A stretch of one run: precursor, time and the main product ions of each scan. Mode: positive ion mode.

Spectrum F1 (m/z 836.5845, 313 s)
Large (>10%) at m/z 184.0721; 778.5341; 836.5928.
Small (<10%) at m/z 576.4891; 576.5107; 776.4816; 818.5823.

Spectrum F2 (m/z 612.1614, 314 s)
Large (>10%) at m/z 223.0601; 267.0028; 281.0506; 297.0834; 299.0652; 355.0697; 595.1368; 612.1622.
Small (<10%) at m/z 207.0308; 207.0444; 299.0528; 371.1113; 373.0733; 487.0540.

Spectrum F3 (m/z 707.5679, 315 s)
Large (>10%) at m/z 524.4988; 648.4927; 707.5657.
Small (<10%) at m/z 184.0727; 494.5045; 500.4834; 677.9899.

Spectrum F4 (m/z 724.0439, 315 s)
Large (>10%) at m/z 540.4745; 541.4799; 664.4655; 665.4649; 724.0421.
Small (<10%) at m/z 518.4893.

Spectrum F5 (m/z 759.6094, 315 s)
Large (>10%) at m/z 184.0730; 701.5588; 759.6054.

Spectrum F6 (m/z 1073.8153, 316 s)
Large (>10%) at m/z 664.4649; 723.5384; 1073.8142.
Small (<10%) at m/z 724.5525.

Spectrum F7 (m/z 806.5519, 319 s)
Large (>10%) at m/z 184.0733; 661.4681; 806.5570.
Small (<10%) at m/z 550.3533; 606.4138; 660.4574; 662.4735; 665.4741; 690.4720; 706.4666; 723.5372; 724.5440; 748.5491; 760.5492.

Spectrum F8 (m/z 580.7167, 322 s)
Large (>10%) at m/z 165.0908; 431.3880; 563.4293.
Small (<10%) at m/z 88.1130; 545.4909; 580.7166.

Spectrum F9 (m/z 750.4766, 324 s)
Large (>10%) at m/z 100.1127; 184.0738; 566.4874; 567.4919; 595.3207; 651.3784; 690.4895; 691.4861; 692.5637; 711.5342; 712.5457; 719.5217.
Small (<10%) at m/z 159.0810; 185.0760; 219.1743; 652.4663; 653.4376; 689.5591; 690.5688; 692.5109; 713.5392; 720.5281.

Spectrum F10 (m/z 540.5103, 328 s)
Large (>10%) at m/z 59.0633; 540.5052.
Small (<10%) at m/z 59.0753; 88.0806; 88.1144; 100.1138; 523.3931.

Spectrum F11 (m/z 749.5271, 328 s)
Large (>10%) at m/z 184.0724; 566.4853; 690.4804; 690.5646; 691.5641; 711.5381.
Small (<10%) at m/z 185.0740; 652.4664; 719.5240.

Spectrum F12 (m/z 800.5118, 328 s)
Large (>10%) at m/z 184.0725; 617.4502; 741.4527; 742.5391.
Small (<10%) at m/z 146.9824; 179.1036; 185.0758; 219.1740; 341.3033; 470.2183; 617.5122; 688.4139; 711.5432; 742.5792.

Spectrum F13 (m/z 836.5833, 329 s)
Large (>10%) at m/z 184.0729; 778.5341; 836.5855.
Small (<10%) at m/z 651.5272; 818.6049.

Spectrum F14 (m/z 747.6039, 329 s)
Large (>10%) at m/z 184.0732; 689.5580; 747.6013.

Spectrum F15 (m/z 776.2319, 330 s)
Large (>10%) at m/z 281.0506; 341.0197; 355.0698; 371.1009; 429.0911; 445.1219; 503.1050; 593.4554; 717.4440; 741.1953; 776.2294.
Small (<10%) at m/z 184.0696; 207.0338; 223.0633; 266.9979; 297.0831; 389.1109; 519.1428; 616.1802; 617.1603; 617.1865; 745.0276.

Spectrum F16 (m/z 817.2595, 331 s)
Large (>10%) at m/z 179.1067; 219.1742; 730.5364; 800.5211; 817.2600.
Small (<10%) at m/z 59.0632; 179.1151; 184.0735; 235.1643; 470.2235; 526.2944; 582.3347; 688.3635; 688.4033; 752.5116; 758.4789; 758.5770; 759.5712; 776.5217; 786.0264; 800.5867; 803.5427.

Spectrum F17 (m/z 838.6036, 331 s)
Large (>10%) at m/z 184.0729; 780.5533; 838.6042.
Small (<10%) at m/z 753.5219.

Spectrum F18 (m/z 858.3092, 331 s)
Large (>10%) at m/z 776.5291; 858.3123.
Small (<10%) at m/z 59.0627; 83.0893; 100.1123; 184.0770; 427.2480; 593.4635; 685.0328; 717.4310; 717.4650; 730.5251; 753.5368; 754.0115; 776.4961; 798.4536; 798.4974; 800.5662; 827.4998.

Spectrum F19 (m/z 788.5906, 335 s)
Large (>10%) at m/z 184.0727; 730.5353; 788.5887.

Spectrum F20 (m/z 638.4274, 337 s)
Large (>10%) at m/z 509.1795; 565.2396; 621.3055; 638.4247.
Small (<10%) at m/z 88.1123; 271.2069; 279.1154; 335.1764; 453.1240; 551.3341.

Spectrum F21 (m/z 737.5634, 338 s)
Large (>10%) at m/z 554.4894; 678.4803; 737.5535.

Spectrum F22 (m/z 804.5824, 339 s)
Large (>10%) at m/z 184.0729; 219.1734; 220.1771; 221.1798; 787.5306.
Small (<10%) at m/z 222.1822; 621.4740; 745.4677.

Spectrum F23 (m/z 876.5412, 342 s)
Large (>10%) at m/z 693.4858; 817.4738; 876.5482.
Small (<10%) at m/z 595.4707; 599.5107; 671.5093; 719.4683; 725.5540; 778.5333; 779.5563; 780.5305; 794.5081; 816.4366; 816.4832; 818.4778; 818.5845; 831.5328.

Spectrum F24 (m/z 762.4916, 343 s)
Large (>10%) at m/z 184.0729; 621.4861; 704.5747.
Small (<10%) at m/z 185.0773; 573.4883; 579.4967; 703.4949; 703.5728.

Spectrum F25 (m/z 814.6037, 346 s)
Large (>10%) at m/z 184.0723; 756.5513; 814.6049.

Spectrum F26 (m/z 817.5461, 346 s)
Large (>10%) at m/z 179.1031; 184.0710; 219.1741; 459.1933; 519.2842; 632.3461; 688.3768; 688.3958; 698.4097; 703.5496; 744.4620; 759.5599.
Small (<10%) at m/z 120.0266; 163.1246; 235.1753; 265.2722; 518.2695; 680.4229; 718.5416; 758.5726; 782.5831; 800.5414.

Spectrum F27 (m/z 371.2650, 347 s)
Large (>10%) at m/z 162.9461; 264.2695; 362.2595; 371.2665.
Small (<10%) at m/z 86.1007; 93.0695; 111.0394; 118.9181; 129.0580; 136.9295; 180.9635; 222.0241; 239.1350.

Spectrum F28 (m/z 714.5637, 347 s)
Large (>10%) at m/z 184.0727; 542.4875; 666.4807; 703.5735; 714.5535.
Small (<10%) at m/z 573.4830; 704.5775.

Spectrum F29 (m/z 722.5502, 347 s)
Large (>10%) at m/z 722.5447.
Small (<10%) at m/z 184.0705; 264.2668; 280.2667; 346.0081; 418.2065; 444.2176; 462.7909; 462.8082; 502.4949; 520.5081; 638.4072; 652.4356; 656.4443; 682.4433; 693.0063; 720.2321.

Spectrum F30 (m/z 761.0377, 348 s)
Large (>10%) at m/z 703.5778; 761.0355.
Small (<10%) at m/z 184.0708; 185.0773; 444.2005; 444.2212; 478.3290; 524.3102; 597.5017; 609.9252; 632.9191; 682.4431; 703.6219; 731.5015; 758.6113.

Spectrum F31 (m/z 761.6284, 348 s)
Large (>10%) at m/z 184.0729; 703.5729; 761.6177.

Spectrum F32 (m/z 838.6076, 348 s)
Large (>10%) at m/z 184.0724; 780.5494; 838.6008.

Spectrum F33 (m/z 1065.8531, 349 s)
Large (>10%) at m/z 184.0726; 666.4812; 703.5709; 725.5503; 1065.8419.
Small (<10%) at m/z 542.4960; 704.5762.

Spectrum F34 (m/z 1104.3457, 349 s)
Large (>10%) at m/z 184.0709; 666.4856; 703.5703; 725.5521; 726.5562; 802.5333.
Small (<10%) at m/z 542.4905; 780.5527.

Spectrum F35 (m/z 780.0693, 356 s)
Large (>10%) at m/z 184.0732; 596.4722; 720.4641.
Small (<10%) at m/z 597.4811; 721.4606.

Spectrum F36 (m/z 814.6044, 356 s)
Large (>10%) at m/z 184.0732; 629.5402; 756.5533.
Small (<10%) at m/z 627.5344; 628.5373.

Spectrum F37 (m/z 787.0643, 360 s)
Large (>10%) at m/z 184.0734; 186.0796; 472.2559; 478.3402; 526.3422; 546.5124; 548.0359; 550.2685; 623.4867; 646.4921; 658.9232; 708.4632; 729.5941; 729.6176; 744.4554; 744.5648; 757.5302; 779.5526.
Small (<10%) at m/z 104.1135; 185.0740; 308.2888; 727.4741.

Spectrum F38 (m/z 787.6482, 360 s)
Large (>10%) at m/z 184.0727; 729.5877.
Small (<10%) at m/z 727.5734.

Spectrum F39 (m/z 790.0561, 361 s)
Large (>10%) at m/z 184.0722; 732.5542; 751.5784.
Small (<10%) at m/z 568.5243; 604.5342; 645.4764; 649.5298; 692.5112; 729.5902; 730.5091; 731.5782; 756.5485.

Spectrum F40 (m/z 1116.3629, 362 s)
Large (>10%) at m/z 184.0731; 732.5596; 732.6013; 733.5466; 733.5893; 734.5526; 750.0424; 750.5346.
Small (<10%) at m/z 184.0822; 546.5237; 627.5432; 752.0125; 754.5381; 806.5815.

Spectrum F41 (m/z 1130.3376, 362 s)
Large (>10%) at m/z 727.5604; 732.5529; 751.5662; 1130.3341.
Small (<10%) at m/z 184.0767; 666.4569; 668.5025; 707.5975; 725.5700; 729.5483; 729.5750; 734.5547; 790.0443; 806.5375; 806.5735; 828.5490.

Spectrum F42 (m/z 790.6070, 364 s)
Large (>10%) at m/z 184.0727; 732.5492.
Small (<10%) at m/z 649.5121.

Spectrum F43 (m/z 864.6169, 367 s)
Large (>10%) at m/z 184.0735; 806.5691; 864.6238.

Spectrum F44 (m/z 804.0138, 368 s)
Large (>10%) at m/z 184.0734; 621.4860; 745.4765; 782.5680; 783.5690; 784.5752.
Small (<10%) at m/z 185.0754; 599.5001; 758.5635.

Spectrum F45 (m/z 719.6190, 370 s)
Large (>10%) at m/z 184.0733; 185.0763; 186.0775.
Small (<10%) at m/z 701.5789.

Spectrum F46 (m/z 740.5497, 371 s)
Large (>10%) at m/z 184.0736; 599.5015; 740.5524.
Small (<10%) at m/z 313.2724; 339.2863; 500.3124; 556.5049; 557.5089; 681.4943; 681.5200; 723.4090.

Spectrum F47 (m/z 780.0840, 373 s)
Large (>10%) at m/z 184.0731; 597.4837; 721.4758; 758.5659; 759.5684; 760.5750.
Small (<10%) at m/z 185.0753; 575.5034.

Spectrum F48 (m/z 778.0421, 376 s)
Large (>10%) at m/z 502.3262; 778.0433.
Small (<10%) at m/z 184.0714; 419.2575; 443.2529; 478.3275; 479.3294; 502.2711; 503.3300; 575.5004; 576.5025; 623.4974; 637.9109; 649.4116; 649.4287; 649.9188; 664.2640; 737.4378; 758.5533; 758.5791; 759.5706; 773.5171.

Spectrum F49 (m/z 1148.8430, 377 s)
Large (>10%) at m/z 184.0707; 758.5670; 759.5723; 780.5498; 781.5594; 1148.8323.
Small (<10%) at m/z 597.4799; 721.4740.

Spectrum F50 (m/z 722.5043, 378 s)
Large (>10%) at m/z 359.2577; 364.2604; 722.5117.
Small (<10%) at m/z 131.0831; 184.0733; 185.0767; 186.0776; 201.1662; 266.2817; 279.2682; 361.2764; 362.2466; 420.2889; 482.2659; 581.4925; 704.4996.

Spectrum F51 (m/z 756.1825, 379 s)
Large (>10%) at m/z 184.0731.
Small (<10%) at m/z 746.5576.

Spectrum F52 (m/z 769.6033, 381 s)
Large (>10%) at m/z 579.5342; 580.5380.
Small (<10%) at m/z 752.5510.

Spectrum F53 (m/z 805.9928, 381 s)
Large (>10%) at m/z 184.0728; 623.4976; 747.4932; 747.5677; 784.5772; 785.5903; 786.5863.
Small (<10%) at m/z 125.0004; 185.0764; 622.4819; 745.4836; 746.4563; 758.5662; 759.5676; 780.5526; 781.5452; 781.5699; 803.9981.

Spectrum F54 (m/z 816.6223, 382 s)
Large (>10%) at m/z 184.0729; 758.5672.
Small (<10%) at m/z 675.5333; 781.5597.

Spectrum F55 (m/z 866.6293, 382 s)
Large (>10%) at m/z 184.0726; 808.5837; 866.6345.

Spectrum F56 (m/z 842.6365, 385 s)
Large (>10%) at m/z 184.0731; 784.5832; 842.6342.

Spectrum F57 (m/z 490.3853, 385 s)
Large (>10%) at m/z 83.0881; 100.1132; 490.3901.
Small (<10%) at m/z 391.2813.

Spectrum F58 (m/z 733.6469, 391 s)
Large (>10%) at m/z 184.0732; 185.0762; 186.0776.
Small (<10%) at m/z 715.6010.

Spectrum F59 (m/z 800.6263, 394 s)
Large (>10%) at m/z 184.0724; 742.5712.

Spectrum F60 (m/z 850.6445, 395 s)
Large (>10%) at m/z 184.0728; 792.5881; 850.6351.
Small (<10%) at m/z 735.5707.

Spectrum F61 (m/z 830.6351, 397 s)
Large (>10%) at m/z 184.0725; 647.4987; 743.5781; 747.5604; 771.4670; 771.4948; 772.5858.
Small (<10%) at m/z 185.0764; 399.2439; 465.3546; 483.3674; 734.5593; 747.6016; 757.6262; 771.5095; 772.5499; 827.9100.

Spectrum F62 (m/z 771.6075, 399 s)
Large (>10%) at m/z 184.0735; 760.5855; 771.6056.
Small (<10%) at m/z 185.0765; 577.5206; 599.5001; 723.4930; 761.5861.

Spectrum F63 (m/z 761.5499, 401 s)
Large (>10%) at m/z 125.0001; 184.0725; 185.0750; 759.1559.
Small (<10%) at m/z 86.0978; 497.3425.

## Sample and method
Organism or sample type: Homo sapiens
Material: plasma
Method: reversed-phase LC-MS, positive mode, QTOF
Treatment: rest
Clinical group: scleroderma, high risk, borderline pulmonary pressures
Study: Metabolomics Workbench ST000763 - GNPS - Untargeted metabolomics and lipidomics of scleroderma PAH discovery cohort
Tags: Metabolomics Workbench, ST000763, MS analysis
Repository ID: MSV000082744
